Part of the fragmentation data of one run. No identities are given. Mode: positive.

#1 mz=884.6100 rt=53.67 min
{"moz": [866.8185, 852.9431, 840.0564, 826.9492, 824.8013, 772.9962, 771.9819, 690.7280, 604.7158, 312.3710], "intensity": [100, 20, 18, 69, 43, 22, 17, 56, 21, 23]}

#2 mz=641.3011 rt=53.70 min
{"moz": [624.3560, 623.0525, 585.6620, 340.1765], "intensity": [100, 14, 7, 20]}

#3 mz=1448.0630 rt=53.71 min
{"moz": [899.8741, 758.8513, 734.7340, 733.6955, 732.6855, 730.7696, 716.7421, 715.7883, 714.6752, 690.8121], "intensity": [10, 64, 9, 14, 53, 12, 100, 20, 7, 23]}

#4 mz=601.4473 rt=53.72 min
{"moz": [584.7131, 583.7424, 582.7824, 565.9196, 564.8951, 545.6867, 509.6593, 475.4646, 442.6751, 410.6519], "intensity": [14, 100, 74, 13, 12, 24, 14, 22, 20, 11]}

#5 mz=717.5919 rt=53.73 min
{"moz": [700.8396, 699.8345, 185.1073, 184.1383], "intensity": [8, 11, 13, 100]}

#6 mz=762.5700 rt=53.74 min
{"moz": [187.0811, 186.0774, 185.0768, 184.0731], "intensity": [4, 20, 21, 100]}

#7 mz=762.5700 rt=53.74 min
{"moz": [621.8643, 577.7386, 187.1852, 186.1402, 185.1340, 184.1613], "intensity": [7, 100, 4, 14, 16, 58]}

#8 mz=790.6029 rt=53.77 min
{"moz": [605.5414, 309.2785, 227.2002, 184.0730], "intensity": [12, 15, 17, 100]}

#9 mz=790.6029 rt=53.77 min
{"moz": [772.8658, 732.7953, 605.7737, 604.7791, 603.7255, 184.1415], "intensity": [8, 72, 100, 19, 12, 11]}

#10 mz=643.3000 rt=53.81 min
{"moz": [626.4287, 625.7930, 624.8688, 342.1618, 341.2416, 340.1613, 269.3246, 268.3318, 267.3244], "intensity": [100, 14, 7, 12, 7, 9, 9, 11, 28]}

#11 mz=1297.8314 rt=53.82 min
{"moz": [1194.2736, 875.1471, 844.9172, 760.8596, 759.8333, 758.8098, 732.9060, 539.9336], "intensity": [5, 5, 6, 15, 27, 100, 7, 5]}

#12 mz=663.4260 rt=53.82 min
{"moz": [607.3906, 551.3280, 550.3177, 522.5235, 495.2651, 439.2023, 308.2648, 307.2628, 184.0740], "intensity": [21, 65, 7, 100, 88, 17, 7, 8, 5]}

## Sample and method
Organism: Homo sapiens
Instrument: LTQ Orbitrap Velos
Preparation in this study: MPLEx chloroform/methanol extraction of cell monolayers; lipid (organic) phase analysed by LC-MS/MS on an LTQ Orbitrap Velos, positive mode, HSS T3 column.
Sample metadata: treatment: icMERS-CoV infection; method: lipidomics LC-MS/MS positive mode, HSS T3 column, LTQ Orbitrap Velos; time: 48 h; material: primary human airway epithelial cells
Data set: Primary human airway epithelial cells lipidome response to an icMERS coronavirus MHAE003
